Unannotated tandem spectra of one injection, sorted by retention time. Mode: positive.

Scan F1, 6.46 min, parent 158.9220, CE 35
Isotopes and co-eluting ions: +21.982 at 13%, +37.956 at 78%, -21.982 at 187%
1. 52.109, 36
2. 60.368, 39
3. 60.583, 36
4. 62.162, 42
5. 63.428, 35
6. 66.892, 40
7. 70.065, 100
8. 74.836, 37
9. 80.303, 38
10. 82.179, 41
11. 100.162, 44
12. 147.440, 40

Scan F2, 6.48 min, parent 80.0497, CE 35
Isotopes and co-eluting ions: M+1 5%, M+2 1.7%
1. 53.039, 7
2. 80.050, 100

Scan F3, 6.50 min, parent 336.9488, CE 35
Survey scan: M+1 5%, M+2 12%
1. 57.070, 54
2. 59.049, 100
3. 68.940, 41
4. 103.076, 77
5. 104.093, 44
6. 119.915, 42
7. 174.896, 83
8. 243.951, 46
9. 318.942, 43
10. 327.186, 51
11. 336.949, 79

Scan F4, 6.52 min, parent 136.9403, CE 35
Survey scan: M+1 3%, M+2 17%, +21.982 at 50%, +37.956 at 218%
1. 59.895, 52
2. 75.919, 40
3. 81.070, 100
4. 92.088, 44
5. 119.036, 92
6. 125.962, 49

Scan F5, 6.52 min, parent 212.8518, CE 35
1. 59.049, 12
2. 84.081, 11
3. 94.008, 10
4. 94.930, 17
5. 100.920, 11
6. 112.112, 28
7. 120.159, 12
8. 158.181, 12
9. 179.955, 12
10. 212.852, 100

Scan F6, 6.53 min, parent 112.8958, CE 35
1. 84.081, 44
2. 104.098, 33
3. 112.896, 100

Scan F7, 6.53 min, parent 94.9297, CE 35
1. 53.998, 81
2. 62.008, 44
3. 94.930, 100

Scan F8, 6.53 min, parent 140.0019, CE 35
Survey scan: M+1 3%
1. 69.034, 52
2. 70.938, 29
3. 98.985, 100
4. 132.102, 31

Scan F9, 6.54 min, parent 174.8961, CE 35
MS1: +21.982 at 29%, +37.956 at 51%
1. 52.014, 16
2. 100.076, 100
3. 137.987, 17
4. 150.038, 18

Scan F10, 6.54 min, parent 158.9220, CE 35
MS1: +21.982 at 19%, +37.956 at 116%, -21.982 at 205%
1. 58.065, 100
2. 59.969, 73
3. 61.978, 76
4. 72.081, 78
5. 89.938, 75

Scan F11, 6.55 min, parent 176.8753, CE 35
1. 58.922, 18
2. 70.019, 15
3. 70.065, 17
4. 176.876, 100

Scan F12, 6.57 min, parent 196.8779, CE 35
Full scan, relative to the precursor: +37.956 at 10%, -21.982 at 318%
1. 50.271, 29
2. 52.581, 28
3. 55.481, 25
4. 56.815, 25
5. 62.080, 29
6. 68.234, 25
7. 83.815, 28
8. 98.111, 28
9. 105.612, 28
10. 173.547, 100
11. 196.878, 100

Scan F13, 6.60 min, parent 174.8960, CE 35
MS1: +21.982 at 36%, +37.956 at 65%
1. 100.076, 100
2. 136.005, 16

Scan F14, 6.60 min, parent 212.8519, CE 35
1. 71.032, 8
2. 84.081, 20
3. 88.910, 9
4. 94.930, 12
5. 112.112, 18
6. 129.139, 16
7. 212.853, 100

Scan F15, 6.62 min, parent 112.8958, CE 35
1. 59.022, 33
2. 62.014, 36
3. 95.024, 49
4. 112.896, 100

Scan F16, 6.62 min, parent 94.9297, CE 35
1. 53.015, 33
2. 53.039, 26
3. 53.998, 24
4. 73.969, 27
5. 87.984, 30
6. 94.930, 100

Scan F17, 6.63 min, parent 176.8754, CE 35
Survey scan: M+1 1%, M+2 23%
1. 73.095, 11
2. 111.080, 18
3. 153.958, 14
4. 172.145, 16
5. 176.876, 100

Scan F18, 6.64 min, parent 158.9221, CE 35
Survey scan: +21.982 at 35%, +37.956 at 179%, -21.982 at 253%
1. 52.960, 56
2. 54.189, 53
3. 58.135, 60
4. 64.073, 59
5. 72.081, 100
6. 75.616, 60
7. 147.752, 59

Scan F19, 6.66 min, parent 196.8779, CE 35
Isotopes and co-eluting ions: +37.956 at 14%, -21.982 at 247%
1. 52.026, 36
2. 55.020, 37
3. 58.392, 35
4. 67.687, 33
5. 74.696, 35
6. 79.464, 35
7. 119.368, 36
8. 184.502, 39
9. 196.878, 100

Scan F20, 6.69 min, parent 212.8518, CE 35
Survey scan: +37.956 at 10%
1. 60.916, 10
2. 84.081, 18
3. 86.001, 11
4. 94.930, 22
5. 112.113, 27
6. 132.027, 12
7. 212.853, 100

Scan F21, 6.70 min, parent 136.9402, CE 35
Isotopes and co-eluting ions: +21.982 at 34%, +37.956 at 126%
1. 50.062, 35
2. 52.936, 33
3. 62.036, 33
4. 81.070, 94
5. 119.036, 100

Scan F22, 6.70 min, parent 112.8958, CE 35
1. 53.939, 28
2. 54.987, 29
3. 56.050, 40
4. 70.065, 46
5. 72.081, 37
6. 77.929, 32
7. 112.896, 100

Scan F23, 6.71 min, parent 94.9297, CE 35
1. 53.998, 46
2. 64.912, 21
3. 94.930, 100

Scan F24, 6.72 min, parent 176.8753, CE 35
1. 64.806, 13
2. 107.355, 13
3. 146.072, 12
4. 176.876, 100

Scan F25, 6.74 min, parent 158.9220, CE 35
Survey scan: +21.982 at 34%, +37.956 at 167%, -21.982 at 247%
1. 50.363, 90
2. 54.239, 82
3. 56.501, 91
4. 57.033, 100
5. 64.782, 92
6. 70.612, 77
7. 74.653, 99
8. 90.471, 87
9. 95.140, 84
10. 126.648, 92
11. 135.626, 87
12. 147.554, 77

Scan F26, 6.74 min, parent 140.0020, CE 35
1. 56.939, 43
2. 69.034, 100
3. 92.104, 45
4. 98.985, 66

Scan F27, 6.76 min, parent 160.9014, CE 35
1. 59.085, 42
2. 62.030, 34
3. 70.970, 51
4. 73.959, 44
5. 84.081, 91
6. 160.902, 100

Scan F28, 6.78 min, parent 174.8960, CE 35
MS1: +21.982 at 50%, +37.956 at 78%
1. 70.065, 25
2. 72.045, 24
3. 95.030, 17
4. 100.076, 100

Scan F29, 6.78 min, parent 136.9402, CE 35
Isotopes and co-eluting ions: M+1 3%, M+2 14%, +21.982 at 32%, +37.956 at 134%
1. 81.070, 100
2. 95.086, 30
3. 119.035, 87

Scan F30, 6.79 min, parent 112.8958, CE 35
1. 52.982, 34
2. 70.065, 42
3. 72.081, 36
4. 112.896, 100

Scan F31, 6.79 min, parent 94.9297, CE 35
1. 53.998, 43
2. 68.900, 24
3. 83.906, 25
4. 94.930, 100

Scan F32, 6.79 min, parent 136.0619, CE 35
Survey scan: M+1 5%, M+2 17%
1. 59.049, 5
2. 67.029, 4
3. 92.025, 7
4. 119.036, 21
5. 136.062, 100

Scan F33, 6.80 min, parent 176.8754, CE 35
1. 63.028, 10
2. 95.024, 8
3. 96.030, 9
4. 136.062, 10
5. 176.876, 100

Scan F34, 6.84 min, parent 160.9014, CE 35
1. 54.027, 28
2. 64.820, 31
3. 66.697, 29
4. 67.548, 32
5. 85.315, 31
6. 91.669, 38
7. 109.663, 33
8. 110.416, 35
9. 124.204, 36
10. 160.902, 100

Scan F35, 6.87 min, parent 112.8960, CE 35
1. 56.915, 21
2. 59.064, 18
3. 70.065, 35
4. 84.081, 26
5. 84.936, 21
6. 91.951, 20
7. 95.024, 25
8. 97.060, 22
9. 101.065, 22
10. 105.000, 23
11. 112.896, 100

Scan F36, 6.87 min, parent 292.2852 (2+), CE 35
1. 57.070, 39
2. 59.049, 100
3. 71.086, 51
4. 85.102, 51
5. 117.091, 21
6. 135.102, 16
7. 275.259, 6

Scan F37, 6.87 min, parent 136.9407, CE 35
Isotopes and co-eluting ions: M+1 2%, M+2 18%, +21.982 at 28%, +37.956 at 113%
1. 76.962, 32
2. 77.067, 31
3. 81.070, 100
4. 95.086, 58
5. 109.011, 38
6. 119.036, 100

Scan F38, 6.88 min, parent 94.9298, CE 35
1. 52.938, 22
2. 53.998, 34
3. 94.930, 100

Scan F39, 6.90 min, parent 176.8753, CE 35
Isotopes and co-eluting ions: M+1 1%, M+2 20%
1. 69.033, 11
2. 111.079, 13
3. 129.913, 9
4. 176.876, 100

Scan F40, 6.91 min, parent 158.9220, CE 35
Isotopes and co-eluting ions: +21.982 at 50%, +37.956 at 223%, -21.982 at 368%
1. 58.911, 80
2. 63.010, 72
3. 71.035, 75
4. 149.996, 100
5. 150.005, 83

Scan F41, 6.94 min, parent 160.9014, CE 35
1. 53.633, 23
2. 68.312, 23
3. 86.796, 26
4. 89.362, 25
5. 160.902, 100

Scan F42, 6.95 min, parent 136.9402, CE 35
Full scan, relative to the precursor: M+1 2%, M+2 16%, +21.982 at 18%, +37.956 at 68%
1. 67.054, 28
2. 81.070, 100
3. 94.040, 33
4. 95.086, 54
5. 119.035, 92

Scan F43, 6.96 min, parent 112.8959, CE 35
1. 56.050, 28
2. 72.081, 31
3. 84.081, 35
4. 112.896, 100

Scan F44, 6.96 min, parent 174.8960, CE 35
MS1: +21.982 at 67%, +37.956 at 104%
1. 59.984, 19
2. 100.076, 100

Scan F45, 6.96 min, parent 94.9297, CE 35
1. 53.998, 53
2. 94.930, 100

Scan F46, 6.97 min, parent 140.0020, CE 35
1. 52.399, 50
2. 69.034, 100
3. 84.297, 44
4. 90.910, 47

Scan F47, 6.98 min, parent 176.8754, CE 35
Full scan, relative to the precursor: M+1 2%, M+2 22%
1. 50.976, 7
2. 67.218, 9
3. 72.789, 9
4. 74.268, 9
5. 78.518, 9
6. 81.626, 8
7. 132.301, 8
8. 160.124, 10
9. 172.495, 8
10. 173.547, 23
11. 176.876, 100

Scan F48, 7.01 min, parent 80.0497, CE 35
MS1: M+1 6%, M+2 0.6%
1. 53.039, 7
2. 80.050, 100

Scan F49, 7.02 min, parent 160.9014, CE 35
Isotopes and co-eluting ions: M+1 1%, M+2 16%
1. 59.852, 13
2. 62.311, 12
3. 74.649, 14
4. 80.151, 11
5. 80.659, 11
6. 111.302, 11
7. 134.468, 11
8. 145.654, 13
9. 160.902, 100

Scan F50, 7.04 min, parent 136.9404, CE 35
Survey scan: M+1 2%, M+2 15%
1. 72.894, 32
2. 81.070, 100
3. 95.086, 47
4. 119.036, 33
5. 136.941, 58

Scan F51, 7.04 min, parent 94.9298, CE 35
1. 91.952, 2
2. 94.930, 100

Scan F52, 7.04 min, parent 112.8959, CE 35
1. 70.065, 16
2. 85.913, 13
3. 112.896, 100

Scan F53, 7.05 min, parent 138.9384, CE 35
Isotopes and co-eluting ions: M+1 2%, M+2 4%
1. 69.034, 9
2. 94.930, 100

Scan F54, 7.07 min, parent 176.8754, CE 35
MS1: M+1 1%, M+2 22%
1. 176.876, 100

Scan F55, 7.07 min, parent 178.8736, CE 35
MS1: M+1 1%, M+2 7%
1. 65.957, 1
2. 88.022, 2
3. 90.052, 1
4. 111.977, 1
5. 174.079, 1
6. 178.874, 100

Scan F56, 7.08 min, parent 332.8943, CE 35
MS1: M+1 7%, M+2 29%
1. 136.941, 100
2. 234.918, 4

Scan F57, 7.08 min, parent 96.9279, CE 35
1. 52.918, 6
2. 59.917, 6
3. 73.883, 6
4. 96.928, 100

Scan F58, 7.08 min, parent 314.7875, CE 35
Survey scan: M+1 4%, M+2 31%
1. 176.876, 100
2. 178.874, 7

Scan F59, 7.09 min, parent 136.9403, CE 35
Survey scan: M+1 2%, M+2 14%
1. 51.829, 42
2. 63.630, 39
3. 103.058, 42
4. 106.651, 45
5. 129.930, 38
6. 136.940, 100

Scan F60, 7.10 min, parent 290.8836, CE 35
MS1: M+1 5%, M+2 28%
1. 94.930, 100

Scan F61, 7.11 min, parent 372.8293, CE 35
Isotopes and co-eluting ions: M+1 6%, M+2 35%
1. 176.876, 100

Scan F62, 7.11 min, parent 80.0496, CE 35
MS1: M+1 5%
1. 53.039, 9
2. 80.050, 100

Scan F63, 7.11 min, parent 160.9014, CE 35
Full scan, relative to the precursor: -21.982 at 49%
1. 50.645, 11
2. 52.833, 10
3. 79.121, 11
4. 80.506, 11
5. 80.615, 11
6. 86.700, 10
7. 90.499, 12
8. 95.718, 11
9. 115.160, 11
10. 115.362, 12
11. 122.991, 11
12. 128.241, 13
13. 134.905, 11
14. 160.902, 100

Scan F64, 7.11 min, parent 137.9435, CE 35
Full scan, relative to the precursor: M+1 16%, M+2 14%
1. 63.077, 99
2. 81.070, 100
3. 102.020, 82
4. 114.981, 79
5. 117.141, 81

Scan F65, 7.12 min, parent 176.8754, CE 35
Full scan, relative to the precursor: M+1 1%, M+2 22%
1. 176.876, 100

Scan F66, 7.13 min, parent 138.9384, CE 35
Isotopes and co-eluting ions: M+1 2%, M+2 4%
1. 69.034, 5
2. 94.930, 100

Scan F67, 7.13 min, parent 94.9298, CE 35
1. 54.003, 1
2. 94.930, 100

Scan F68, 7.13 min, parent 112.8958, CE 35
1. 52.792, 8
2. 55.327, 7
3. 55.549, 8
4. 56.303, 7
5. 72.639, 7
6. 79.117, 10
7. 96.365, 8
8. 112.896, 100

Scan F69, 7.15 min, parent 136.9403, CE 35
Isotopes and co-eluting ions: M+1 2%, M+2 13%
1. 52.008, 100
2. 55.886, 98
3. 58.631, 75
4. 73.496, 81
5. 119.194, 78

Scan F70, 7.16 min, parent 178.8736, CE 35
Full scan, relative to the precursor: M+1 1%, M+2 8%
1. 53.958, 1
2. 88.022, 1
3. 92.932, 1
4. 110.040, 1
5. 115.928, 1
6. 116.989, 1
7. 119.850, 1
8. 120.079, 1
9. 129.026, 1
10. 140.015, 1
11. 168.987, 1
12. 178.874, 100

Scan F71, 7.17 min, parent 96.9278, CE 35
1. 51.076, 7
2. 67.949, 7
3. 96.928, 100

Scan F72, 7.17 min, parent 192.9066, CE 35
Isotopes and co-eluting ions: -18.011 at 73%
1. 59.050, 100
2. 60.490, 4
3. 94.930, 22
4. 165.197, 4
5. 177.544, 4

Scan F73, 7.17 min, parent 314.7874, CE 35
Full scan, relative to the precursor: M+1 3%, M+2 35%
1. 176.876, 100
2. 178.874, 8

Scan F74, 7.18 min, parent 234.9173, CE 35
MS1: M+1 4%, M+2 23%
1. 136.941, 100

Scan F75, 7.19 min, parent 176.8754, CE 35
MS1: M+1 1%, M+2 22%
1. 176.876, 100

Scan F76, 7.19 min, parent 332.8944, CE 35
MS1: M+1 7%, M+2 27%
1. 136.941, 100
2. 176.876, 5
3. 234.918, 4

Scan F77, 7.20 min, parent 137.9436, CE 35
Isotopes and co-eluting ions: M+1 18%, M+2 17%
1. 81.070, 100
2. 84.924, 62
3. 89.112, 61
4. 104.368, 73
5. 112.308, 63
6. 113.545, 74
7. 117.530, 72

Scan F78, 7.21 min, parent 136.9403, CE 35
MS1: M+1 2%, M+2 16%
1. 56.878, 99
2. 67.099, 92
3. 70.362, 84
4. 86.765, 85
5. 87.263, 85
6. 94.436, 77
7. 99.051, 81
8. 104.838, 100
9. 104.996, 84
10. 113.524, 96

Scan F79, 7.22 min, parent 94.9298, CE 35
1. 52.068, 9
2. 53.998, 18
3. 57.019, 7
4. 61.016, 8
5. 94.930, 100

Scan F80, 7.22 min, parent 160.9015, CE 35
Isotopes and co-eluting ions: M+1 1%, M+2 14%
1. 59.052, 2
2. 75.952, 2
3. 78.956, 8
4. 111.136, 2
5. 160.902, 100

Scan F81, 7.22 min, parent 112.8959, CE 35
1. 58.081, 100
2. 85.915, 75

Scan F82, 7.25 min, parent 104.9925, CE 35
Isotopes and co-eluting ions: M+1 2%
1. 56.053, 9
2. 62.982, 22
3. 64.016, 100
4. 82.939, 8
5. 104.993, 40

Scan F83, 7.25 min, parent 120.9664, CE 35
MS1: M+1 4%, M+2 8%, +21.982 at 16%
1. 62.982, 100
2. 63.828, 19
3. 69.422, 19
4. 80.050, 47

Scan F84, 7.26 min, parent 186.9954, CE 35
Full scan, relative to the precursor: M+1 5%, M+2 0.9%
1. 104.993, 100

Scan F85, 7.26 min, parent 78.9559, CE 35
1. 51.265, 20
2. 59.410, 18
3. 61.011, 22
4. 63.998, 100
5. 78.956, 42

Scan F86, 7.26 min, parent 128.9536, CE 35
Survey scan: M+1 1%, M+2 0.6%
1. 61.974, 14
2. 62.982, 55
3. 128.954, 100

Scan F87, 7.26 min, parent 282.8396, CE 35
1. 134.097, 45
2. 135.948, 36
3. 160.902, 100

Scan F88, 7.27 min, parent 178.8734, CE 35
1. 62.982, 94
2. 72.995, 90
3. 88.022, 93
4. 96.922, 100
5. 119.032, 80

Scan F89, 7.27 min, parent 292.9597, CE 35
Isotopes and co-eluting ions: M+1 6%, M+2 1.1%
1. 128.954, 100

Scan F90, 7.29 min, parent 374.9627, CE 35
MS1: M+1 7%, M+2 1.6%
1. 128.954, 100
2. 292.961, 5

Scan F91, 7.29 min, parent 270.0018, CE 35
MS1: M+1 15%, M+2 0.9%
1. 104.993, 100
2. 105.996, 44
3. 186.996, 6
4. 187.999, 10

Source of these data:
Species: Vibrio cholerae
MS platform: Thermo Fusion Orbitrap
This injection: method: hilic pos; material: bacterial cells; genotype: wild type; strain: N16961 background; sample source: Bacterial origin
Project: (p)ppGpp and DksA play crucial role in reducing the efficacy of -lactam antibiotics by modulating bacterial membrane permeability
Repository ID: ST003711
